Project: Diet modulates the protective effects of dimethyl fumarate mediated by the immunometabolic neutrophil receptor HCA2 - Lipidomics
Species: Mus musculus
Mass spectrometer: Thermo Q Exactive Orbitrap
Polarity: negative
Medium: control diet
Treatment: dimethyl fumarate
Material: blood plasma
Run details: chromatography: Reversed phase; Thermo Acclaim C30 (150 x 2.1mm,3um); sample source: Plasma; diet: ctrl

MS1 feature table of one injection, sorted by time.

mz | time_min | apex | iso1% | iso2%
1265.8156 | 14.11 | 6.4e4 | 82 | -
1157.5883 | 14.11 | 5.7e4 | 61 | -
1225.5777 | 14.11 | 3.9e4 | 56 | -
902.5560 | 14.11 | 3.8e4 | - | -
953.6245 | 14.15 | 1.3e5 | 50 | 16
662.6125 | 14.15 | 8.5e4 | 54 | -
708.6183 | 14.15 | 6.7e4 | 48 | -
1178.7833 | 14.15 | 5.8e4 | 76 | -
885.6393 | 14.19 | 2.8e5 | 48 | 13
982.6029 | 14.19 | 8.8e4 | 55 | -
880.5715 | 14.19 | 6.9e4 | 68 | -
938.5551 | 14.23 | 6.7e5 | 52 | 18
1006.5424 | 14.23 | 5.1e5 | 59 | 18
812.5847 | 14.23 | 4.3e5 | 51 | -
1074.5294 | 14.23 | 3.4e5 | 63 | -
1142.5169 | 14.23 | 2.5e5 | 56 | 23
869.6805 | 14.23 | 2.3e5 | 67 | 20
1210.5043 | 14.23 | 1.7e5 | 66 | 26
914.6157 | 14.23 | 1.4e5 | 56 | -
1193.7939 | 14.23 | 1.3e5 | 68 | 29
1278.4905 | 14.23 | 1.2e5 | 57 | 33
948.5098 | 14.23 | 9.0e4 | 51 | 23
1346.4777 | 14.23 | 8.4e4 | 69 | 34
786.6050 | 14.23 | 8.1e4 | 42 | -
1147.7862 | 14.23 | 7.5e4 | 61 | -
860.5386 | 14.23 | 7.2e4 | 60 | 41
1050.5907 | 14.23 | 7.0e4 | 59 | -
1016.4981 | 14.23 | 6.8e4 | 49 | -
1414.4661 | 14.23 | 6.3e4 | 63 | -
996.5140 | 14.23 | 6.1e4 | 52 | 45
887.5580 | 14.23 | 6.1e4 | - | -
928.5269 | 14.23 | 5.8e4 | 51 | -
1084.4849 | 14.23 | 5.6e4 | 54 | -
1064.5006 | 14.23 | 5.4e4 | 52 | -
1118.5761 | 14.23 | 5.2e4 | 49 | -
1152.4701 | 14.23 | 5.0e4 | 62 | -
1088.5451 | 14.23 | 4.5e4 | - | -
1132.4864 | 14.23 | 4.4e4 | - | -
1482.4526 | 14.23 | 4.4e4 | 71 | -
1186.5661 | 14.23 | 4.4e4 | 55 | -
955.5449 | 14.23 | 4.3e4 | - | -
1023.5309 | 14.23 | 4.2e4 | 65 | -
952.6304 | 14.23 | 4.0e4 | - | -
1156.5321 | 14.23 | 4.0e4 | - | -
1224.5151 | 14.23 | 3.8e4 | - | -
1091.5174 | 14.23 | 3.8e4 | - | -
1292.5049 | 14.23 | 3.8e4 | - | -
948.5600 | 14.23 | 3.7e4 | - | -
906.5881 | 14.25 | 3.7e5 | 58 | 18
884.6431 | 14.25 | 2.6e5 | - | -
974.5757 | 14.25 | 2.0e5 | 54 | 19
960.6352 | 14.25 | 1.7e5 | 61 | -
1042.5635 | 14.25 | 1.5e5 | 56 | 19
734.5000 | 14.25 | 1.1e5 | 43 | -
1110.5508 | 14.25 | 1.0e5 | 50 | -
978.6461 | 14.25 | 7.1e4 | - | -
1246.5282 | 14.25 | 4.7e4 | 68 | -
1232.5859 | 14.25 | 4.6e4 | 51 | -
1314.5153 | 14.25 | 3.8e4 | - | -
1200.4731 | 14.25 | 3.5e4 | - | -
840.6604 | 14.29 | 4.4e5 | 59 | -
910.6583 | 14.29 | 3.7e5 | - | -
794.6549 | 14.29 | 2.1e5 | 51 | -
875.6905 | 14.29 | 1.5e5 | - | -
1028.6230 | 14.29 | 1.1e5 | 57 | -
1096.6112 | 14.29 | 7.8e4 | 58 | -
908.6474 | 14.29 | 7.7e4 | 68 | -
1178.5394 | 14.29 | 7.4e4 | 45 | -
854.6750 | 14.29 | 7.0e4 | - | -
937.6736 | 14.29 | 5.7e4 | - | -
922.6584 | 14.29 | 4.0e4 | - | -
1046.6344 | 14.29 | 4.0e4 | - | -
1494.9094 | 14.29 | 3.8e4 | 101 | -
943.6775 | 14.29 | 3.5e4 | - | -
940.6742 | 14.32 | 1.5e5 | 56 | -
889.6775 | 14.32 | 8.6e4 | 52 | -
1164.5989 | 14.32 | 5.5e4 | 76 | -
1008.6630 | 14.32 | 4.7e4 | - | -
826.6811 | 14.35 | 4.9e5 | 56 | 19
1225.8190 | 14.35 | 2.3e5 | 79 | 27
1179.8148 | 14.35 | 1.2e5 | 75 | -
1293.8066 | 14.35 | 6.8e4 | 66 | -
864.6598 | 14.35 | 5.9e4 | 50 | -
841.6154 | 14.39 | 9.7e4 | - | -
944.6791 | 14.39 | 9.1e4 | 54 | -
315.0423 | 14.39 | 6.6e4 | - | -
1070.5921 | 14.39 | 5.5e4 | - | -
1034.5639 | 14.39 | 3.6e4 | - | -
848.5820 | 14.43 | 5.2e5 | 48 | 14
655.3377 | 14.43 | 5.1e5 | 38 | 64
588.8995 | 14.43 | 3.7e5 | 10 | -
689.4108 | 14.43 | 3.3e5 | 36 | -
520.9118 | 14.43 | 2.7e5 | - | -
916.5699 | 14.43 | 2.5e5 | 59 | -
984.5578 | 14.43 | 2.2e5 | 56 | -
679.3815 | 14.43 | 2.1e5 | 45 | 45
656.8877 | 14.43 | 2.0e5 | - | -
742.5781 | 14.43 | 1.9e5 | 44 | -
734.4455 | 14.43 | 1.9e5 | 47 | -
702.5466 | 14.43 | 1.8e5 | 40 | -
724.8756 | 14.43 | 1.7e5 | - | -
1052.5451 | 14.43 | 1.5e5 | 58 | -
720.3935 | 14.43 | 1.5e5 | 36 | -
1120.5318 | 14.43 | 1.4e5 | 43 | -
602.9153 | 14.43 | 1.4e5 | - | -
934.6190 | 14.43 | 1.4e5 | 44 | -
692.3843 | 14.43 | 1.3e5 | - | -
670.9034 | 14.43 | 1.2e5 | - | -
710.3639 | 14.43 | 1.2e5 | 35 | -
452.9240 | 14.43 | 1.2e5 | - | -
534.9271 | 14.43 | 1.2e5 | - | -
663.3709 | 14.43 | 1.1e5 | - | -
1188.5188 | 14.43 | 1.0e5 | 53 | -
1256.5063 | 14.43 | 9.7e4 | 42 | -
394.8914 | 14.43 | 9.5e4 | - | -
311.1694 | 14.43 | 9.3e4 | - | -
316.9483 | 14.43 | 8.6e4 | - | -
311.2024 | 14.43 | 8.6e4 | - | -
738.8908 | 14.43 | 8.2e4 | - | -
578.8707 | 14.43 | 6.7e4 | - | -
860.8504 | 14.43 | 6.1e4 | - | -
724.4160 | 14.43 | 6.1e4 | - | -
666.8425 | 14.43 | 5.3e4 | - | -
646.8588 | 14.43 | 5.3e4 | - | -
384.9362 | 14.43 | 5.3e4 | - | -
564.9381 | 14.43 | 5.0e4 | 104 | -
810.5664 | 14.43 | 4.8e4 | - | -
828.5775 | 14.43 | 4.8e4 | - | -
682.3569 | 14.43 | 4.6e4 | - | -
408.9078 | 14.43 | 4.5e4 | - | -
1138.5815 | 14.43 | 4.3e4 | - | -
734.4094 | 14.43 | 4.2e4 | - | -
510.8829 | 14.43 | 4.1e4 | - | -
928.8383 | 14.43 | 4.0e4 | - | -
466.9397 | 14.43 | 3.9e4 | - | -
874.8666 | 14.43 | 3.9e4 | - | -
632.9261 | 14.43 | 3.8e4 | - | -
734.8305 | 14.43 | 3.7e4 | - | -
616.9304 | 14.43 | 3.5e4 | - | -
612.8710 | 14.43 | 3.4e4 | - | -
792.6157 | 14.47 | 4.7e5 | 48 | 13
814.6440 | 14.47 | 3.6e5 | 58 | -
768.6384 | 14.47 | 2.5e5 | 49 | -
754.5775 | 14.47 | 2.1e5 | 51 | -
1319.5755 | 14.47 | 1.1e5 | 55 | -
680.6217 | 14.47 | 1.1e5 | - | -
1387.5620 | 14.47 | 1.0e5 | 42 | -
792.8632 | 14.47 | 9.5e4 | - | -
896.6394 | 14.47 | 8.8e4 | - | -
378.1542 | 14.47 | 7.7e4 | 37 | -
1455.5526 | 14.47 | 7.3e4 | - | -
714.8466 | 14.47 | 6.0e4 | - | -
806.8785 | 14.47 | 5.6e4 | - | -
835.6307 | 14.47 | 5.1e4 | - | -
598.8555 | 14.47 | 5.0e4 | - | -
582.8821 | 14.47 | 4.0e4 | - | -
409.3121 | 14.47 | 3.8e4 | - | -
733.5969 | 14.47 | 3.6e4 | - | -
344.9989 | 14.47 | 3.5e4 | - | -
783.6402 | 14.52 | 5.7e5 | 47 | 11
979.6383 | 14.52 | 3.8e5 | 60 | 18
766.5420 | 14.52 | 3.8e5 | 51 | -
984.7098 | 14.52 | 3.5e5 | 59 | 18
1047.6258 | 14.52 | 3.1e5 | 52 | 18
1115.6130 | 14.52 | 2.3e5 | 53 | 20
836.6417 | 14.52 | 2.0e5 | 54 | 37
914.6582 | 14.52 | 2.0e5 | - | -
1183.6006 | 14.52 | 1.8e5 | 63 | 22
1251.5871 | 14.52 | 1.3e5 | 58 | 24
1052.6976 | 14.52 | 1.1e5 | - | -
1470.9097 | 14.52 | 1.1e5 | 72 | -
656.5127 | 14.52 | 6.6e4 | - | -
989.5947 | 14.52 | 4.3e4 | - | -
796.5507 | 14.58 | 1.6e5 | 50 | -
864.5369 | 14.58 | 8.4e4 | - | -
932.5273 | 14.58 | 8.0e4 | - | -
1508.9239 | 14.58 | 7.1e4 | 96 | -
1000.5168 | 14.58 | 6.9e4 | - | -
774.4166 | 14.58 | 6.3e4 | - | -
898.6556 | 14.58 | 5.4e4 | - | -
862.5995 | 14.58 | 5.3e4 | - | -
527.4484 | 14.58 | 5.3e4 | - | -
1068.5073 | 14.58 | 4.8e4 | - | -
1098.6248 | 14.58 | 3.7e4 | - | -
759.6128 | 14.58 | 3.4e4 | - | -
940.5691 | 14.63 | 6.6e5 | 52 | 18
818.6298 | 14.63 | 5.7e5 | 48 | -
1008.5574 | 14.63 | 4.9e5 | 59 | -
1076.5444 | 14.63 | 3.6e5 | 52 | -
1144.5325 | 14.63 | 2.4e5 | 61 | -
1016.7285 | 14.63 | 2.3e5 | 69 | -
1212.5192 | 14.63 | 1.9e5 | 61 | -
882.5870 | 14.63 | 1.4e5 | 44 | -
862.5521 | 14.63 | 9.1e4 | - | -
1348.4928 | 14.63 | 9.1e4 | - | -
1084.7158 | 14.63 | 9.0e4 | - | -
950.5242 | 14.63 | 8.0e4 | - | -
950.5740 | 14.63 | 7.6e4 | - | -
1018.5116 | 14.63 | 7.2e4 | - | -
1416.4757 | 14.63 | 5.8e4 | - | -
963.6526 | 14.63 | 5.2e4 | - | -
954.6050 | 14.63 | 4.7e4 | - | -
886.6181 | 14.67 | 7.1e4 | - | -
824.4711 | 14.67 | 3.9e4 | - | -
914.5522 | 14.70 | 6.5e5 | 55 | -
894.6613 | 14.70 | 5.4e5 | 56 | -
982.5383 | 14.70 | 5.0e5 | - | -
1265.5992 | 14.70 | 4.8e5 | - | -
1333.5865 | 14.70 | 3.1e5 | - | -
1401.5754 | 14.70 | 2.0e5 | - | -
1075.6546 | 14.74 | 3.6e5 | - | -
842.6286 | 14.74 | 2.8e5 | - | -
2079.2764 | 14.74 | 2.8e5 | 73 | -
1143.6406 | 14.74 | 2.6e5 | 52 | -
872.6402 | 14.74 | 2.5e5 | - | -
1119.5939 | 14.74 | 2.2e5 | - | -
1055.6213 | 14.74 | 1.9e5 | - | -
1051.6086 | 14.74 | 1.7e5 | - | -
1078.6238 | 14.74 | 1.6e5 | - | -
1211.6305 | 14.74 | 1.6e5 | - | -
1053.6127 | 14.74 | 1.2e5 | - | -
1105.6618 | 14.74 | 1.2e5 | - | -
874.6660 | 14.79 | 6.3e5 | 64 | 34
915.6344 | 14.79 | 5.8e5 | 54 | -
1659.2381 | 14.79 | 5.5e5 | 96 | -
666.5122 | 14.79 | 5.2e5 | 38 | -
2686.9719 | 14.79 | 5.1e5 | 151 | -
824.6624 | 14.79 | 5.1e5 | 53 | -
2180.1678 | 14.79 | 4.9e5 | - | -
920.6755 | 14.79 | 4.6e5 | 61 | -
1017.6199 | 14.79 | 4.3e5 | - | -
1007.6638 | 14.79 | 3.9e5 | 58 | -
987.6328 | 14.79 | 3.6e5 | - | -
704.5613 | 14.79 | 3.6e5 | 38 | -
2010.2858 | 14.79 | 3.5e5 | 146 | 89
293.1755 | 14.79 | 3.5e5 | 18 | -
924.5042 | 14.79 | 3.3e5 | - | -
942.6533 | 14.79 | 3.0e5 | 39 | -
1817.2917 | 14.79 | 3.0e5 | 75 | -
2248.1559 | 14.79 | 2.8e5 | - | -
1681.3213 | 14.79 | 2.7e5 | 147 | -
1884.2661 | 14.79 | 2.3e5 | 117 | 80
936.6310 | 14.79 | 2.3e5 | 81 | -
857.8102 | 14.79 | 2.2e5 | - | -
1002.6056 | 14.79 | 2.1e5 | - | -
1888.3191 | 14.79 | 2.0e5 | 99 | -
1105.8546 | 14.79 | 1.9e5 | - | -
969.6883 | 14.79 | 1.9e5 | 61 | -
1010.6375 | 14.79 | 1.8e5 | - | -
1752.3430 | 14.79 | 1.8e5 | - | -
865.6413 | 14.79 | 1.8e5 | - | -
1866.2878 | 14.79 | 1.8e5 | - | -
1796.3015 | 14.79 | 1.4e5 | 156 | 105
1645.6187 | 14.83 | 6.0e5 | - | -
2295.5704 | 14.83 | 5.4e5 | 167 | -
742.5397 | 14.83 | 4.7e5 | - | -
361.1631 | 14.83 | 4.2e5 | - | -
1139.5786 | 14.83 | 3.3e5 | 46 | -
1204.2806 | 14.83 | 3.2e5 | 153 | -
798.5975 | 14.83 | 3.0e5 | 68 | -
1679.1104 | 14.83 | 2.9e5 | 117 | -
957.6034 | 14.83 | 2.8e5 | - | -
960.7044 | 14.83 | 2.8e5 | 80 | -
1025.5891 | 14.83 | 2.6e5 | - | -
1728.3161 | 14.83 | 1.8e5 | 98 | 93
1823.3135 | 14.83 | 1.6e5 | 91 | -
1660.3248 | 14.83 | 1.6e5 | 125 | 75
1156.6701 | 14.83 | 1.5e5 | - | -
803.5652 | 14.83 | 1.3e5 | - | -
941.6389 | 14.83 | 1.3e5 | - | -
840.6582 | 14.89 | 5.9e5 | 81 | -
1238.2759 | 14.89 | 3.1e5 | 124 | -
794.6503 | 14.89 | 2.9e5 | - | -
2823.9484 | 14.89 | 2.9e5 | - | -
1713.6042 | 14.89 | 2.8e5 | - | -
2364.5574 | 14.89 | 2.7e5 | - | -
1820.3306 | 14.89 | 2.1e5 | - | -
2078.2765 | 14.89 | 2.1e5 | - | -
1037.6778 | 14.89 | 1.7e5 | - | -
1952.2480 | 14.89 | 1.4e5 | 111 | 96
1822.3419 | 14.89 | 1.4e5 | - | -
1123.6090 | 14.89 | 1.3e5 | - | -
788.6196 | 14.89 | 1.2e5 | - | -
650.6102 | 14.89 | 1.2e5 | - | -
1009.6270 | 14.89 | 8.5e4 | - | -
983.6196 | 14.95 | 3.2e5 | 55 | 45
1131.6298 | 14.95 | 2.7e5 | - | -
1618.8772 | 14.95 | 2.5e5 | 85 | -
917.6356 | 14.95 | 2.4e5 | 50 | -
1022.7360 | 14.95 | 1.9e5 | - | -
798.5653 | 14.95 | 1.8e5 | - | -
1207.5676 | 14.95 | 1.8e5 | - | -
1076.6590 | 14.95 | 1.7e5 | - | -
1199.6170 | 14.95 | 1.3e5 | - | -
800.6170 | 14.95 | 1.2e5 | - | -
992.7130 | 14.99 | 3.3e5 | - | -
1266.6033 | 14.99 | 2.9e5 | - | -
774.5469 | 14.99 | 2.4e5 | - | -
874.5969 | 14.99 | 1.7e5 | - | -
624.5939 | 14.99 | 1.3e5 | - | -
1648.3005 | 14.99 | 1.2e5 | - | -
1146.6121 | 14.99 | 1.2e5 | - | -
840.6125 | 14.99 | 1.0e5 | - | -
1644.3384 | 15.04 | 6.5e5 | 119 | 58
1712.3237 | 15.04 | 5.8e5 | 78 | 52
638.5737 | 15.04 | 4.7e5 | - | -
902.6116 | 15.04 | 4.4e5 | 44 | -
1780.3100 | 15.04 | 4.1e5 | 101 | 62
1848.2967 | 15.04 | 3.0e5 | 90 | -
774.6028 | 15.04 | 3.0e5 | 61 | -
592.5682 | 15.04 | 2.4e5 | - | -
1279.8256 | 15.04 | 2.3e5 | - | -
1916.2857 | 15.04 | 2.2e5 | 92 | 65
928.6274 | 15.04 | 2.1e5 | 55 | -
970.5988 | 15.04 | 1.9e5 | 43 | -
1985.2785 | 15.04 | 1.6e5 | - | -
1052.6120 | 15.04 | 1.5e5 | - | -
1026.5932 | 15.04 | 1.4e5 | - | -
1120.5986 | 15.04 | 1.0e5 | 89 | -
1106.5731 | 15.04 | 8.4e4 | - | -
1784.2793 | 15.04 | 7.5e4 | - | -
1618.3205 | 15.09 | 5.0e5 | 105 | 59
822.5650 | 15.09 | 4.7e5 | 38 | -
1686.3082 | 15.09 | 4.1e5 | 86 | 47
769.6238 | 15.09 | 3.4e5 | 46 | -
1567.2526 | 15.09 | 3.3e5 | 106 | 49
977.5907 | 15.09 | 3.3e5 | 50 | -
821.6324 | 15.09 | 3.1e5 | 55 | 36
863.6866 | 15.09 | 3.0e5 | 45 | -
1754.2939 | 15.09 | 2.8e5 | 99 | 60
1822.2799 | 15.09 | 2.4e5 | 99 | 47
1635.2357 | 15.09 | 2.3e5 | 99 | -
913.6687 | 15.09 | 2.3e5 | 52 | -
875.6887 | 15.09 | 2.1e5 | - | -
1045.5768 | 15.09 | 1.8e5 | 50 | -
1113.5643 | 15.09 | 1.7e5 | 44 | -
1890.2699 | 15.09 | 1.7e5 | 99 | -
981.6540 | 15.09 | 1.5e5 | - | -
1117.6280 | 15.09 | 1.5e5 | 52 | -
1093.5800 | 15.09 | 1.5e5 | 54 | -
890.5531 | 15.09 | 1.5e5 | - | -
662.6101 | 15.09 | 1.4e5 | - | -
1181.5541 | 15.09 | 1.2e5 | - | -
999.5710 | 15.09 | 1.2e5 | - | -
1011.6625 | 15.09 | 1.0e5 | - | -
1958.2569 | 15.09 | 9.9e4 | - | -
994.5129 | 15.09 | 9.0e4 | - | -
1256.5746 | 15.09 | 6.3e4 | - | -
801.6231 | 15.09 | 5.8e4 | - | -
856.6077 | 15.09 | 4.4e4 | - | -
830.6741 | 15.15 | 5.9e5 | - | -
1171.5981 | 15.15 | 5.2e5 | 71 | 19
984.5554 | 15.15 | 5.0e5 | 55 | 25
883.6923 | 15.15 | 3.9e5 | 60 | -
876.6827 | 15.15 | 3.6e5 | 66 | -
1052.5423 | 15.15 | 3.6e5 | 51 | -
1239.5844 | 15.15 | 3.5e5 | 64 | -
889.6205 | 15.15 | 2.3e5 | - | -
864.6141 | 15.15 | 2.2e5 | - | -
802.5628 | 15.15 | 1.9e5 | - | -
926.5228 | 15.15 | 1.9e5 | - | -
1120.5298 | 15.15 | 1.9e5 | 63 | -
1049.6407 | 15.15 | 1.5e5 | 60 | -
944.6687 | 15.15 | 1.3e5 | - | -
838.5534 | 15.15 | 1.2e5 | - | -
1188.5171 | 15.15 | 1.2e5 | 50 | -
1161.5685 | 15.15 | 1.1e5 | - | -
1661.2567 | 15.15 | 1.1e5 | - | -
931.5859 | 15.15 | 9.0e4 | - | -
1188.5870 | 15.15 | 8.0e4 | - | -
959.6088 | 15.15 | 7.8e4 | - | -
1253.5986 | 15.15 | 7.5e4 | - | -
1365.5325 | 15.15 | 4.6e4 | - | -
1147.6269 | 15.15 | 4.6e4 | - | -
1102.8519 | 15.20 | 5.4e5 | 80 | 30
680.5768 | 15.20 | 3.9e5 | 43 | 28
912.6331 | 15.20 | 2.6e5 | 32 | 28
1641.3356 | 15.20 | 2.3e5 | 90 | -
1307.5718 | 15.20 | 2.2e5 | 61 | -
784.6217 | 15.20 | 1.9e5 | - | -
896.6799 | 15.20 | 1.7e5 | 62 | -
1709.3239 | 15.20 | 1.6e5 | 109 | -
680.6203 | 15.20 | 1.5e5 | 56 | -
1846.2985 | 15.20 | 1.4e5 | - | -
1375.5602 | 15.20 | 1.4e5 | 62 | -
1777.3105 | 15.20 | 1.2e5 | 116 | -
1913.2814 | 15.20 | 9.9e4 | - | -
1207.8051 | 15.20 | 9.2e4 | - | -
734.4995 | 15.20 | 9.0e4 | - | -
1668.3550 | 15.20 | 8.4e4 | - | -
1048.6064 | 15.20 | 8.4e4 | - | -
726.6262 | 15.20 | 8.0e4 | - | -
1256.5016 | 15.20 | 7.7e4 | - | -
735.6352 | 15.20 | 7.7e4 | - | -
1004.6629 | 15.20 | 7.3e4 | - | -
1064.6025 | 15.20 | 6.0e4 | - | -
1389.5746 | 15.20 | 5.8e4 | - | -
997.6184 | 15.20 | 5.6e4 | - | -
951.6810 | 15.20 | 5.4e4 | - | -
2094.2354 | 15.20 | 5.3e4 | - | -
